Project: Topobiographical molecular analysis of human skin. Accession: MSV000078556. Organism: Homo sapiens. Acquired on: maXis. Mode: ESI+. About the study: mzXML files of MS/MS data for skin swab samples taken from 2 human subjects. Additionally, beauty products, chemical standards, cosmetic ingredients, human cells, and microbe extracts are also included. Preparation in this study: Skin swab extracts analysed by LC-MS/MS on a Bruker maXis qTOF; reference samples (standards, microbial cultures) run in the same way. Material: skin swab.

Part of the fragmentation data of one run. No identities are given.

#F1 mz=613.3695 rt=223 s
133.085	46
177.111	18
195.120	13
221.138	14
437.238	13
481.261	17
503.306	18
525.290	23
569.308	18
604.361	21
605.031	14
605.805	12
606.345	14
610.041	32
610.370	61
610.706	43
611.043	15
611.688	100

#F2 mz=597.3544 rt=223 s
133.085	100
177.113	39
217.104	20
221.142	23
283.181	29
305.153	21
327.203	20
371.228	34
393.207	25
415.255	24
437.234	23
503.310	24
584.003	37
589.686	32
590.020	19
595.366	72
595.694	59
597.349	90

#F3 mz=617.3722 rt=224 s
133.084	96
349.183	44
437.235	44
481.261	50
482.261	31
525.292	56
569.318	62
604.360	33
610.037	88
610.370	42
610.696	38
611.690	82
612.021	59
612.352	54
613.343	78
613.680	63
614.019	53
615.712	100

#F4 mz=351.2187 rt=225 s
97.988	27
129.155	24
144.092	32
209.077	24
210.079	27
219.065	25
268.084	33
289.066	29
291.189	28
295.066	28
328.157	25
331.182	24
333.201	24
335.185	28
335.211	24
349.033	28
349.165	39
349.196	100

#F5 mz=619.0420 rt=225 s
133.086	100
177.110	38
305.158	34
349.181	45
353.214	33
437.234	30
481.265	50
525.286	74
610.711	43
611.346	48
611.692	33
612.034	31
613.340	68
614.026	33
615.697	49
616.042	33
616.608	34
617.354	60

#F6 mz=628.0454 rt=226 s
133.085	37
177.112	40
209.080	15
239.147	8
283.173	12
349.184	9
437.235	8
459.283	10
569.307	12
613.345	9
619.363	11
621.050	10
624.715	26
625.046	12
625.371	23
625.714	10
626.361	24
628.037	100

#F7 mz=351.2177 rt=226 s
125.096	9
127.074	9
128.082	7
129.060	7
139.068	6
153.088	7
154.945	7
165.012	7
186.079	9
187.108	8
227.131	6
241.120	7
263.105	8
277.131	7
319.659	7
332.671	7
349.197	28
351.214	100

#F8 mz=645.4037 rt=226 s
133.085	94
195.124	38
327.204	45
393.207	41
481.262	79
525.279	49
639.396	57
639.728	62
640.056	43
640.385	38
641.036	70
641.374	35
641.707	92
642.041	35
642.706	96
643.043	100
643.382	38
643.701	39

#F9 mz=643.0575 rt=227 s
131.066	34
133.085	87
177.110	51
344.221	34
437.233	41
459.268	38
525.286	40
614.346	47
633.360	34
637.378	34
638.347	33
639.388	51
639.724	92
640.061	36
640.097	49
640.379	40
641.039	100
641.369	98

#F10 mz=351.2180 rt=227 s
111.047	28
154.112	27
193.960	28
211.126	24
247.040	36
249.144	31
293.163	26
314.222	24
324.146	26
331.214	24
349.195	100

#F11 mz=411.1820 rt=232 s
217.082	100
218.085	18
245.137	7
341.104	4
409.249	6

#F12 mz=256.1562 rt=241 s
103.077	5
105.033	24
163.075	100
164.077	16
239.124	6

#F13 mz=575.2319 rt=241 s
105.032	7
137.089	8
143.003	8
154.087	9
207.141	8
210.119	8
261.110	33
262.116	17
292.228	8
335.219	12
337.103	100
338.109	16
339.111	11
341.372	8
349.200	9
365.149	9
485.328	8
556.285	8

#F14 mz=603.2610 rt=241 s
98.096	7
127.109	9
209.134	8
223.139	9
254.159	10
261.112	32
263.117	7
363.199	8
365.133	100
366.142	19
367.146	8
461.213	7
538.170	9
556.791	9
564.346	9
599.522	8
599.556	8
600.890	10

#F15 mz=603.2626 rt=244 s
133.085	9
165.053	8
207.118	8
261.106	13
261.147	10
262.113	16
277.184	8
331.149	9
365.135	100
366.147	20
367.136	11
368.153	9
385.094	9
390.281	10
430.909	8
453.145	9
590.323	8
601.398	8

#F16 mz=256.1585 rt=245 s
105.032	27
117.090	17
123.120	6
149.123	7
152.151	4
163.075	100
164.079	8
239.124	5

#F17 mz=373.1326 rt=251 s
107.011	5
153.018	9
163.073	7
185.112	6
229.049	6
247.124	6
269.075	5
285.045	6
299.053	17
301.228	7
302.077	6
315.087	6
321.175	6
328.046	9
341.059	6
343.080	7
344.075	7
373.127	100

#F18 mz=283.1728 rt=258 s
103.053	6
107.049	100
107.085	6
108.049	6
121.105	6
125.098	7
131.104	6
134.098	6
135.115	7
147.082	8
153.124	9
175.115	11
178.071	6
181.160	8
189.126	18
190.130	10
191.105	7
211.074	7

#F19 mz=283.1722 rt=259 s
107.048	100
108.050	9
111.078	12
115.075	6
121.064	15
133.061	18
135.122	7
147.078	13
159.080	7
168.091	7
181.154	8
187.165	7
189.125	32
190.127	10
204.054	6
222.210	6
240.223	6
265.251	6

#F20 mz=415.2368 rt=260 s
99.043	10
107.079	9
125.095	9
135.078	9
141.959	10
171.102	19
189.108	23
213.113	10
217.081	10
227.127	45
228.144	10
229.130	10
364.221	10
380.250	12
395.205	12
397.219	25
403.166	10
415.231	100

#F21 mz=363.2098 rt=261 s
104.995	65
105.032	100
117.036	62
147.115	65
163.073	100
179.142	70
201.079	54
211.132	54
243.090	57
264.124	57
271.143	62
291.200	59
292.133	57
305.199	57
307.192	59
327.183	97
361.681	57
363.207	84

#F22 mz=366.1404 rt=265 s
107.081	16
122.068	13
133.091	16
155.108	14
168.115	16
177.139	14
209.114	14
243.099	14
261.135	13
263.127	16
263.905	17
280.078	14
324.039	14
333.676	13
349.234	13
363.191	12
364.310	13
366.135	100

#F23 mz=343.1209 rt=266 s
105.033	33
133.063	19
153.016	25
163.075	100
164.079	33
181.010	12
214.059	13
239.065	14
242.054	19
243.065	21
249.177	13
255.066	15
267.194	14
285.080	27
313.068	31
314.065	15
341.171	16
341.263	12

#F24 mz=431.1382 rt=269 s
163.108	30
179.065	47
255.065	63
268.070	35
287.051	100
288.052	43
315.049	36
329.058	39
340.053	33
341.069	36
343.044	55
358.064	88
368.051	59
386.057	52
415.238	49
416.113	35
429.241	49
429.277	41

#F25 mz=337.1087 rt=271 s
107.088	8
121.060	7
139.070	7
193.078	10
235.070	8
263.050	9
297.071	7
299.062	8
302.099	9
318.136	9
321.164	9
335.184	14
335.210	14
335.236	7
337.104	100

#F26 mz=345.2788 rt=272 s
105.032	9
163.075	17
164.077	7
226.215	100
227.218	25
287.196	5
306.883	5
317.091	4
343.115	6
343.217	6
343.296	5
345.274	45

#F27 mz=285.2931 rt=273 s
103.070	7
103.121	4
209.188	4
239.834	4
240.231	100
241.234	25

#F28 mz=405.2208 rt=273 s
121.036	17
241.042	10
263.111	11
269.034	12
284.066	9
285.074	13
315.049	12
327.083	10
329.071	12
343.063	13
345.101	10
355.079	13
357.058	11
373.089	10
385.256	10
387.206	14
403.138	100
403.249	10

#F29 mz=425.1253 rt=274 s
105.032	7
109.101	4
131.083	6
146.992	4
153.018	5
228.183	4
240.233	17
345.661	4
365.286	4
371.219	6
397.046	4
406.202	4
410.095	20
411.095	5
423.106	4
423.187	6
423.271	13
425.119	100

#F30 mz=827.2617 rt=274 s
179.057	5
189.107	5
222.125	5
240.227	12
271.160	6
343.291	10
365.275	17
395.073	18
399.232	5
409.812	5
410.096	7
412.982	5
421.221	5
425.119	100
425.253	5
426.122	41
438.241	5
725.143	6

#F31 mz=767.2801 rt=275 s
126.051	10
240.229	24
241.234	5
262.212	6
307.270	26
343.293	10
365.134	18
365.276	100
366.140	6
366.279	27
425.118	7
765.542	5

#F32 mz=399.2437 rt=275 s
123.991	43
125.093	43
173.111	44
233.150	44
240.230	98
242.068	43
243.028	44
259.057	52
283.054	57
283.090	76
308.034	70
312.063	65
315.050	69
329.060	56
343.086	100
357.061	46
373.086	54
399.238	50

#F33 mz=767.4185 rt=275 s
240.228	13
241.232	6
307.272	9
343.297	8
365.135	6
365.276	100
366.280	24

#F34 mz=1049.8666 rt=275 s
240.231	40
241.232	15
242.236	7
262.213	32
263.216	9
307.272	43
308.278	11
365.276	84
366.278	30
381.242	9
399.254	7
484.301	8
705.570	7
707.566	100
708.568	35
709.579	13
875.700	7
877.206	8

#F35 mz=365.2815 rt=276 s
93.866	9
123.118	11
126.050	15
181.050	8
183.167	8
224.117	10
240.232	100
241.234	29
262.214	47
296.196	10
307.270	39
329.177	8
343.286	10
347.263	10
355.368	8
362.267	10
362.772	64
363.286	9

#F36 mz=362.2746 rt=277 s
105.031	34
111.078	24
142.019	19
163.074	100
183.181	21
240.230	61
262.214	18
277.098	22
285.165	18
288.181	19
294.107	19
305.088	22
307.269	56
326.201	20
337.248	22
346.031	22
347.026	20
360.170	18

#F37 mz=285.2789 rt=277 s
103.071	6
106.087	7
121.098	6
123.118	5
139.112	5
145.119	6
153.126	7
164.153	4
167.039	5
219.192	5
224.010	5
240.230	100
241.235	19
243.234	6

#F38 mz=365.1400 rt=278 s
109.061	39
109.101	37
121.042	37
145.027	36
145.070	37
147.054	37
157.120	42
167.080	37
195.119	39
249.137	42
287.095	36
291.881	41
307.280	44
345.188	36
347.226	36
348.205	37
349.212	100
350.211	41

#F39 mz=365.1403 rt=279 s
106.039	7
121.041	6
147.112	6
149.130	6
151.054	8
161.098	5
167.067	6
214.138	6
220.061	8
223.142	6
262.170	6
307.138	6
327.221	6
334.155	6
349.210	11
362.653	9
363.212	9
365.135	100

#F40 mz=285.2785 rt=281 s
95.085	21
103.073	21
106.085	42
131.101	36
149.129	26
153.126	26
170.090	22
187.176	27
206.115	21
210.964	21
219.210	24
229.218	34
233.208	25
240.231	100
241.233	43
242.146	23
268.140	22
268.255	31

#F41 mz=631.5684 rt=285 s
96.088	5
203.002	5
250.255	8
262.251	6
278.253	11
280.260	16
281.261	7
298.273	18
299.274	7
306.089	5
316.283	100
317.287	22
319.187	5
419.232	5
550.332	5
579.328	5
597.348	6
599.313	6

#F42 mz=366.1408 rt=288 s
127.006	17
144.061	17
144.085	27
153.025	20
203.038	20
217.119	29
225.136	17
237.147	17
243.092	23
284.141	18
307.100	14
341.173	18
364.213	12
366.139	100

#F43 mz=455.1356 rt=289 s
140.153	3
167.100	3
177.126	3
209.109	3
227.136	3
249.166	3
269.046	3
278.141	3
301.173	3
326.147	3
402.217	4
425.081	5
437.222	4
440.105	15
441.110	4
453.109	8
453.241	4
455.130	100

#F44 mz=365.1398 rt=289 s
155.098	68
179.182	100
180.077	82
224.171	71
342.125	71
347.234	68

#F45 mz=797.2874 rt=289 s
91.054	6
133.066	6
210.097	5
216.095	6
228.027	5
271.160	5
365.134	100
365.186	5
366.137	27
372.181	5
397.224	5
425.084	10
455.129	27
456.132	17
533.945	6
537.839	5
738.476	5
759.675	6

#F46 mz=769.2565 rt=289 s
219.142	7
333.197	9
335.219	51
335.271	7
336.223	12
337.102	100
338.102	19
339.100	8
403.095	8
425.074	14
425.163	7
426.097	13
432.260	7
438.199	7
440.112	12
455.129	37
456.130	12
514.198	7

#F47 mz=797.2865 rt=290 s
105.069	5
133.087	5
272.261	5
316.185	5
341.188	5
358.230	5
365.135	100
365.191	5
365.237	8
366.140	26
367.144	10
367.219	6
425.087	28
426.082	6
455.126	28
483.194	5
525.052	5
795.460	5

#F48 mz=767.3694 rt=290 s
173.090	9
177.025	9
202.062	8
251.084	8
271.075	8
335.216	100
336.209	9
337.037	8
337.103	79
338.108	15
339.168	11
425.083	36
426.090	14
440.106	16
455.129	46
456.133	17
691.974	14
737.180	10

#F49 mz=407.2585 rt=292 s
107.081	22
121.039	100
125.096	21
135.069	21
177.128	26
181.157	21
187.111	23
197.138	22
206.158	27
215.174	21
221.083	24
243.124	29
363.392	22
389.240	76
390.243	34
391.252	40
404.237	23
405.217	39

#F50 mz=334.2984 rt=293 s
95.088	11
99.077	10
105.032	9
137.128	13
149.059	47
152.149	11
156.115	10
167.103	11
176.991	17
190.131	12
272.090	10
298.270	12
304.137	11
315.215	10
316.164	10
316.279	100
317.287	18
332.297	11

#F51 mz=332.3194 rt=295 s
98.983	14
104.983	6
117.064	6
128.062	7
149.059	25
150.064	6
151.111	9
160.082	7
174.996	6
176.987	10
195.003	6
252.983	8
255.069	7
270.271	7
279.230	6
292.160	7
316.281	7
332.315	100

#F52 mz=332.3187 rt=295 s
98.984	16
99.079	15
105.032	13
109.103	15
111.079	15
141.072	15
149.059	100
150.066	24
164.084	13
199.089	17
210.116	14
251.191	14
265.270	15
270.278	26
277.214	22
315.203	15
317.161	14
330.293	15

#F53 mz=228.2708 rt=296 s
142.961	100
162.945	86
163.941	95
186.952	82
192.140	91
209.129	86
212.241	73

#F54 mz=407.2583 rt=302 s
103.053	28
121.038	77
137.980	26
177.097	32
177.123	26
221.121	26
249.119	29
251.188	24
267.704	31
317.268	24
319.140	27
321.250	29
329.134	27
361.088	24
389.241	100
390.251	29
405.221	36
405.261	29

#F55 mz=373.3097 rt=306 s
240.228	4
254.246	100
255.250	15
256.252	8
313.222	8
357.221	5
373.304	36

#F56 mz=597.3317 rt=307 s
117.091	8
127.074	8
253.145	8
257.115	9
261.106	8
268.264	7
279.200	8
299.994	8
329.195	8
344.734	9
345.199	8
413.224	11
435.183	8
466.248	9
519.332	8
570.333	9
595.345	22
597.324	100

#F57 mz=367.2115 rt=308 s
147.057	6
151.106	6
167.008	6
193.086	7
227.127	6
237.129	6
240.163	9
243.095	6
266.180	7
266.255	6
267.997	6
270.142	6
275.205	8
305.213	7
329.080	6
349.271	6
365.135	100
367.207	23

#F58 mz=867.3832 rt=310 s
181.106	4
268.265	9
335.300	5
341.250	4
393.311	8
437.194	8
438.195	6
450.250	4
451.254	5
451.320	6
453.165	100
454.168	39
455.170	16

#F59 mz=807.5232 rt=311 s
268.264	14
290.250	9
335.303	21
336.296	4
393.308	100
393.370	4
394.310	18
395.311	8
415.210	4
437.197	13
438.203	4

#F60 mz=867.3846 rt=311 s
453.165	100
454.167	26
455.166	16

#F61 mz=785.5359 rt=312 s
268.262	100
269.266	18
270.268	6
371.324	67
372.329	17

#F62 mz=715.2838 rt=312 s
117.032	17
137.058	17
145.027	29
146.031	11
149.057	12
177.052	100
178.055	21
190.097	8
191.104	12
203.105	16
247.056	25
311.097	9
325.142	9
327.155	13
328.159	9
438.191	10
521.220	19
522.216	9

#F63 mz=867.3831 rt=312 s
157.108	6
166.061	5
206.098	6
233.081	6
313.279	6
343.115	5
362.684	5
415.206	5
437.190	16
453.165	100
454.171	33
454.350	8
455.165	24
455.346	6
456.175	8
566.753	6
684.307	5
730.432	5

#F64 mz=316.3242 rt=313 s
105.032	22
106.085	32
107.087	13
125.093	18
144.106	14
145.048	13
149.058	100
157.098	12
180.179	13
213.051	12
268.288	12
269.266	15
271.271	13
279.227	16
292.126	13
311.206	13
313.331	13
314.325	56

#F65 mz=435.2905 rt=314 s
117.068	23
119.085	100
120.082	36
121.039	80
122.046	26
123.078	23
135.077	33
199.128	32
213.092	24
219.027	30
271.225	26
385.063	24
415.206	52
416.212	31
417.273	83
418.271	36
419.276	31
433.256	29

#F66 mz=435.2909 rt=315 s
119.085	100
120.090	27
121.039	73
135.082	52
136.080	27
142.004	28
143.134	26
146.053	31
237.117	25
237.193	26
281.139	25
287.159	27
293.150	30
321.072	28
335.181	25
416.225	28
417.268	43
433.173	46

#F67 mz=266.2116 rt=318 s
93.070	5
97.098	7
110.100	5
123.117	6
150.054	5
210.125	7
215.146	5
223.103	5
224.037	5
249.145	4
251.200	5
266.208	100

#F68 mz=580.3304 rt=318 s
155.098	6
173.009	7
247.227	6
306.193	6
324.182	5
325.142	6
333.106	5
335.217	39
337.104	100
338.103	10
339.109	7
339.182	8
377.276	6
407.140	5
463.294	6
541.369	7
557.223	6
578.323	9

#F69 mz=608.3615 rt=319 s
121.101	5
123.116	6
195.142	6
227.120	5
232.253	5
249.000	5
266.210	15
289.123	5
297.256	6
312.189	5
331.218	5
365.134	100
366.136	34
367.142	6
525.266	6
536.323	6
554.355	5
605.326	6

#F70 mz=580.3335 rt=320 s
94.072	8
113.055	9
132.093	9
159.118	9
177.104	8
216.156	8
312.045	10
325.203	8
337.104	100
337.202	10
337.241	8
338.106	16
365.135	11
365.222	15
435.258	9
457.714	8
508.322	9
578.387	10

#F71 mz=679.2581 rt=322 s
130.085	10
254.143	8
297.204	10
334.094	9
337.104	50
338.107	11
355.188	8
365.133	100
366.137	18
367.144	9
479.250	9
506.222	9
520.170	9
530.221	9
670.836	10
676.412	10
677.387	13
677.480	11

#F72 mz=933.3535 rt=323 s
149.059	9
249.043	7
267.053	13
285.065	7
309.043	8
327.051	11
337.099	10
345.065	7
371.079	27
389.094	9
451.035	13
469.047	33
470.048	9
619.224	100
620.226	37
621.221	10
622.230	7
637.236	13

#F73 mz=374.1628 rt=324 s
105.032	13
149.059	100
150.062	17

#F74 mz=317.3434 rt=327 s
105.034	15
106.034	4
149.059	100
150.062	17
